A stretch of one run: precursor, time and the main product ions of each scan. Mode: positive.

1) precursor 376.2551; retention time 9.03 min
126.0547; 5 / 208.1441; 8 / 209.1286; 22 / 218.1291; 13 / 275.1771; 13 / 292.2017; 27 / 293.1898; 13 / 302.1857; 18 / 303.1886; 4 / 376.2599; 100

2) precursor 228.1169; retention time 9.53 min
140.0376; 22 / 158.0491; 13 / 208.1079; 18 / 217.1133; 100 / 226.1188; 16

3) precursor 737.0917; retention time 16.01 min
112.0275; 2 / 245.1582; 13 / 378.2883; 20 / 378.7905; 11 / 381.2967; 100 / 382.3009; 7 / 557.4421; 14 / 557.9443; 9 / 558.4464; 3

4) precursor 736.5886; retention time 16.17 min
245.1588; 5 / 378.2884; 39 / 378.7905; 21 / 379.2923; 5 / 381.2971; 100 / 382.3007; 17 / 557.4425; 23 / 557.9442; 17 / 558.4463; 7 / 558.9481; 2

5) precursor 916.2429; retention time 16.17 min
378.2881; 100 / 378.7909; 45 / 379.2916; 13 / 379.7940; 3 / 380.2865; 3 / 387.2950; 2 / 557.4430; 53 / 557.9452; 41 / 558.4454; 15 / 558.9470; 5 / 559.4433; 2 / 736.5969; 5 / 737.0969; 6 / 737.5997; 4

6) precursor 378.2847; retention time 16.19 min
95.0848; 6 / 112.0281; 24 / 131.0017; 29 / 149.0116; 8 / 223.0484; 11 / 245.1606; 8 / 323.2258; 23 / 341.2360; 22 / 341.3036; 6 / 359.2469; 17 / 378.2888; 100

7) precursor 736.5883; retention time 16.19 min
245.1588; 5 / 378.2895; 40 / 378.7911; 21 / 379.2920; 6 / 381.2974; 100 / 382.3009; 18 / 557.4429; 24 / 557.9449; 16 / 558.4478; 6

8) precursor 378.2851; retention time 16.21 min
112.0280; 23 / 131.0013; 36 / 149.0120; 7 / 223.0489; 12 / 323.2246; 24 / 341.2362; 18 / 359.2470; 14 / 378.2880; 100

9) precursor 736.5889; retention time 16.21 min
245.1577; 5 / 378.2892; 37 / 378.7910; 18 / 379.2915; 4 / 381.2972; 100 / 382.3012; 18 / 557.4428; 21 / 557.9438; 15 / 558.4457; 6

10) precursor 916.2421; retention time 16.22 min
378.2889; 100 / 378.7909; 44 / 379.2921; 14 / 379.7928; 2 / 380.2862; 2 / 557.4420; 55 / 557.9442; 36 / 558.4445; 14 / 558.9453; 4 / 736.5959; 5 / 737.0953; 3 / 737.6000; 3

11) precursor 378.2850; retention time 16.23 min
95.0857; 5 / 112.0276; 20 / 131.0009; 30 / 149.0115; 9 / 223.0485; 9 / 245.1595; 7 / 323.2238; 22 / 341.2371; 16 / 359.2466; 7 / 378.2883; 100

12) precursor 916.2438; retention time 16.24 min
378.2888; 100 / 378.7905; 44 / 379.2917; 11 / 379.7938; 2 / 380.2859; 2 / 387.2942; 2 / 557.4419; 53 / 557.9435; 35 / 558.4456; 12 / 558.9474; 4 / 736.5939; 4 / 737.0963; 4 / 737.5985; 2

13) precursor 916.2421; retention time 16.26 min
378.2887; 100 / 378.7907; 47 / 379.2922; 12 / 379.7907; 3 / 557.4425; 65 / 557.9439; 38 / 558.4467; 13 / 558.9482; 5 / 736.5994; 5 / 737.0969; 5 / 737.5982; 2

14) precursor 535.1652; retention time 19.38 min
73.0471; 100 / 147.0657; 79 / 149.0446; 79 / 167.0552; 20 / 207.0316; 28 / 221.0842; 88 / 222.0863; 17 / 225.0432; 28 / 239.0944; 60 / 295.1042; 14 / 299.0617; 15 / 355.0716; 19 / 429.0875; 14 / 517.1606; 15

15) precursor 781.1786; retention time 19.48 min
73.0478; 8 / 195.0022; 7 / 223.0621; 9 / 281.0513; 5 / 355.0707; 8 / 357.0674; 7 / 371.0999; 6 / 781.1865; 100

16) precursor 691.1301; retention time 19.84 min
223.0651; 4 / 691.1365; 100

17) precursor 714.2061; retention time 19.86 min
281.0512; 5 / 299.0612; 5 / 355.0690; 15 / 356.0697; 5 / 371.0999; 12 / 372.1010; 6 / 714.2121; 100

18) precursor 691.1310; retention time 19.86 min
73.0469; 4 / 223.0622; 4 / 224.0654; 4 / 225.0571; 4 / 281.0503; 3 / 282.0531; 2 / 283.0490; 2 / 299.0613; 2 / 356.0689; 2 / 357.0680; 3 / 373.0994; 3 / 691.1369; 100

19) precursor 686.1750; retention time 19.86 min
73.0471; 32 / 207.0316; 34 / 223.0629; 100 / 225.0422; 48 / 266.9981; 25 / 281.0502; 64 / 285.0094; 28 / 297.0820; 30 / 299.0616; 75 / 355.0693; 79 / 356.0705; 24 / 371.1010; 72 / 372.1029; 25 / 686.1812; 35

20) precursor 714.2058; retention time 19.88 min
223.0654; 6 / 299.0610; 5 / 355.0692; 9 / 371.1018; 9 / 714.2120; 100

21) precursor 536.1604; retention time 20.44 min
73.0470; 31 / 147.0654; 40 / 149.0450; 40 / 221.0844; 11 / 281.0504; 100 / 282.0516; 22 / 299.0616; 67 / 300.0610; 20 / 326.9652; 12 / 344.9759; 10 / 503.1070; 31 / 504.1066; 14 / 519.1388; 19 / 536.1655; 17

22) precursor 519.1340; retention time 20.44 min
73.0470; 33 / 147.0653; 48 / 149.0448; 41 / 167.0550; 10 / 221.0833; 13 / 225.0426; 11 / 281.0513; 100 / 282.0523; 24 / 283.0465; 11 / 299.0620; 94 / 300.0622; 16 / 344.9766; 12 / 415.0362; 22 / 503.1080; 16

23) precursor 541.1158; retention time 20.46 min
147.0656; 1 / 149.0440; 1 / 150.0475; 1 / 281.0512; 1 / 282.0504; 1 / 283.0488; 2 / 284.0471; 1 / 299.0626; 1 / 300.0638; 1 / 301.0604; 1 / 302.0621; 1 / 506.1082; 1 / 507.1060; 1 / 541.1208; 100

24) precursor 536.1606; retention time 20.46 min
73.0471; 29 / 147.0654; 49 / 149.0448; 43 / 281.0512; 100 / 282.0518; 23 / 283.0488; 12 / 299.0619; 80 / 300.0627; 19 / 326.9668; 13 / 344.9760; 12 / 503.1082; 31 / 504.1091; 14 / 519.1394; 19 / 536.1664; 16

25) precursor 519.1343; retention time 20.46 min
73.0471; 32 / 147.0654; 44 / 149.0446; 45 / 221.0844; 11 / 281.0510; 100 / 282.0516; 23 / 283.0470; 15 / 299.0619; 81 / 300.0626; 18 / 301.0598; 9 / 326.9658; 11 / 344.9776; 11 / 415.0370; 25 / 503.1080; 16

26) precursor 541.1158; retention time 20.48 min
73.0473; 1 / 147.0652; 1 / 148.0666; 1 / 149.0444; 1 / 281.0511; 1 / 282.0527; 1 / 283.0492; 2 / 284.0502; 1 / 285.0451; 1 / 301.0610; 1 / 302.0586; 1 / 506.1077; 1 / 507.1062; 1 / 541.1208; 100

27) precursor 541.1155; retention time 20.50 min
73.0470; 2 / 147.0653; 1 / 149.0450; 1 / 149.0638; 1 / 151.0419; 1 / 282.0532; 1 / 283.0491; 2 / 284.0497; 1 / 299.0619; 1 / 300.0623; 1 / 301.0587; 1 / 302.0603; 1 / 506.1064; 1 / 541.1204; 100

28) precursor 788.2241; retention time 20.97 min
86.0592; 4 / 195.0023; 18 / 355.0722; 6 / 371.1003; 10 / 788.2303; 100

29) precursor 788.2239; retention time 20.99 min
86.0595; 4 / 195.0024; 20 / 223.0623; 4 / 355.0680; 6 / 371.0995; 12 / 788.2309; 100

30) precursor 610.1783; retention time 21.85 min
73.0470; 87 / 147.0653; 40 / 149.0446; 35 / 221.0843; 62 / 239.0949; 34 / 266.9987; 48 / 281.0512; 45 / 285.0096; 47 / 299.0616; 36 / 355.0699; 100 / 356.0716; 29 / 357.0681; 15 / 400.9839; 15 / 610.1849; 66

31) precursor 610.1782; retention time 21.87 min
73.0470; 73 / 147.0654; 40 / 149.0447; 32 / 221.0842; 60 / 239.0948; 24 / 266.9989; 54 / 281.0512; 47 / 285.0095; 38 / 299.0618; 29 / 355.0699; 100 / 356.0711; 33 / 357.0685; 16 / 400.9854; 19 / 610.1845; 68

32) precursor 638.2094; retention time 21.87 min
638.2163; 100

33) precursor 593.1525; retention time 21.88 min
73.0471; 36 / 147.0652; 16 / 149.0448; 16 / 221.0837; 28 / 222.0857; 7 / 239.0945; 15 / 266.9996; 16 / 281.0509; 15 / 285.0085; 24 / 299.0613; 17 / 355.0699; 100 / 356.0706; 30 / 357.0695; 17 / 371.1006; 6

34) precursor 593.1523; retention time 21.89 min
73.0472; 77 / 147.0658; 29 / 149.0448; 22 / 221.0843; 39 / 239.0956; 18 / 266.9991; 35 / 281.0511; 28 / 285.0103; 33 / 286.0120; 8 / 299.0627; 25 / 355.0702; 100 / 356.0705; 33 / 357.0691; 16 / 400.9854; 9

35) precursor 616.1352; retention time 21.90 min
73.0471; 30 / 75.0438; 14 / 147.0665; 9 / 151.0430; 9 / 223.0823; 18 / 268.9957; 13 / 283.0490; 11 / 287.0084; 13 / 301.0595; 11 / 357.0685; 31 / 358.0677; 22 / 359.0663; 28 / 614.1822; 51 / 616.1404; 100

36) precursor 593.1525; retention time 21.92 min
73.0471; 63 / 147.0658; 20 / 149.0445; 18 / 221.0838; 34 / 239.0946; 19 / 266.9988; 31 / 267.9985; 8 / 281.0512; 22 / 285.0100; 27 / 299.0615; 21 / 355.0691; 100 / 356.0699; 32 / 357.0685; 13 / 400.9844; 7

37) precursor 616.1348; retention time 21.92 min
73.0471; 23 / 147.0658; 9 / 221.0840; 10 / 223.0805; 13 / 241.0935; 7 / 268.9969; 10 / 283.0459; 10 / 287.0078; 10 / 356.0712; 9 / 357.0694; 26 / 358.0677; 16 / 359.0662; 19 / 614.1805; 41 / 616.1396; 100

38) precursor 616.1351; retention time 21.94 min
73.0467; 15 / 147.0656; 7 / 149.0442; 5 / 221.0837; 7 / 223.0816; 9 / 268.9961; 7 / 283.0475; 7 / 287.0075; 7 / 356.0696; 7 / 357.0671; 20 / 358.0675; 13 / 359.0646; 13 / 614.1799; 28 / 616.1390; 100

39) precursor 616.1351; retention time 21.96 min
73.0470; 19 / 75.0442; 9 / 149.0451; 7 / 149.0624; 8 / 223.0818; 12 / 241.0930; 7 / 268.9974; 10 / 283.0497; 7 / 287.0081; 9 / 357.0672; 23 / 358.0676; 19 / 359.0655; 15 / 614.1816; 35 / 616.1393; 100

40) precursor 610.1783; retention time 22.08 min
73.0471; 61 / 147.0654; 36 / 149.0446; 27 / 221.0841; 59 / 239.0946; 21 / 266.9988; 56 / 281.0508; 48 / 285.0094; 33 / 299.0615; 25 / 355.0694; 100 / 356.0700; 32 / 357.0685; 15 / 400.9845; 19 / 610.1838; 70

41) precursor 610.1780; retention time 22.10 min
73.0469; 64 / 147.0653; 38 / 149.0446; 28 / 221.0841; 59 / 239.0945; 20 / 266.9987; 56 / 281.0508; 47 / 285.0096; 34 / 299.0614; 26 / 355.0695; 100 / 356.0703; 32 / 357.0683; 15 / 400.9850; 19 / 610.1841; 65

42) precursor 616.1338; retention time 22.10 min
73.0474; 31 / 147.0660; 15 / 149.0447; 17 / 222.0836; 12 / 223.0820; 19 / 268.9953; 11 / 283.0489; 12 / 287.0075; 14 / 301.0595; 13 / 357.0686; 36 / 358.0667; 22 / 359.0649; 29 / 614.1805; 58 / 616.1399; 100

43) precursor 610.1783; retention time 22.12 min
73.0470; 68 / 147.0653; 37 / 149.0445; 28 / 221.0840; 60 / 239.0948; 21 / 266.9987; 52 / 281.0508; 46 / 285.0095; 34 / 299.0613; 27 / 355.0696; 100 / 356.0704; 32 / 357.0678; 16 / 400.9846; 17 / 610.1841; 69

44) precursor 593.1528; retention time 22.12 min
73.0471; 39 / 147.0653; 17 / 149.0442; 17 / 221.0839; 25 / 239.0952; 19 / 266.9980; 25 / 281.0508; 20 / 285.0097; 23 / 286.0117; 7 / 299.0611; 19 / 355.0697; 100 / 356.0697; 24 / 357.0670; 15 / 400.9852; 7

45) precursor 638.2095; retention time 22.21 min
638.2153; 100

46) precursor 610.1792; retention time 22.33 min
73.0471; 97 / 147.0655; 44 / 149.0448; 43 / 221.0843; 69 / 239.0951; 33 / 266.9989; 57 / 281.0510; 46 / 285.0099; 48 / 299.0614; 36 / 355.0701; 100 / 356.0711; 33 / 357.0675; 15 / 400.9855; 15 / 610.1844; 70

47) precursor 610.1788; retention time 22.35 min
73.0469; 92 / 147.0650; 45 / 149.0443; 44 / 221.0843; 69 / 239.0945; 36 / 266.9985; 57 / 281.0505; 46 / 285.0091; 47 / 299.0614; 36 / 355.0696; 100 / 356.0701; 33 / 357.0675; 13 / 400.9847; 18 / 610.1831; 74

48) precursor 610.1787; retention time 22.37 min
73.0469; 91 / 147.0652; 41 / 149.0447; 37 / 221.0839; 59 / 239.0943; 33 / 266.9986; 53 / 281.0505; 50 / 285.0093; 48 / 299.0607; 35 / 355.0699; 100 / 356.0703; 30 / 357.0679; 16 / 400.9841; 16 / 610.1829; 69

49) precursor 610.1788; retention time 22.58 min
73.0470; 100 / 147.0654; 40 / 149.0447; 38 / 221.0834; 58 / 239.0950; 47 / 266.9981; 47 / 281.0507; 39 / 285.0095; 53 / 299.0619; 43 / 355.0696; 94 / 356.0718; 23 / 357.0677; 15 / 400.9851; 20 / 610.1848; 73

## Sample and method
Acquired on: impact
Run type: blank
Title: Burkholderia trimethoprim LB
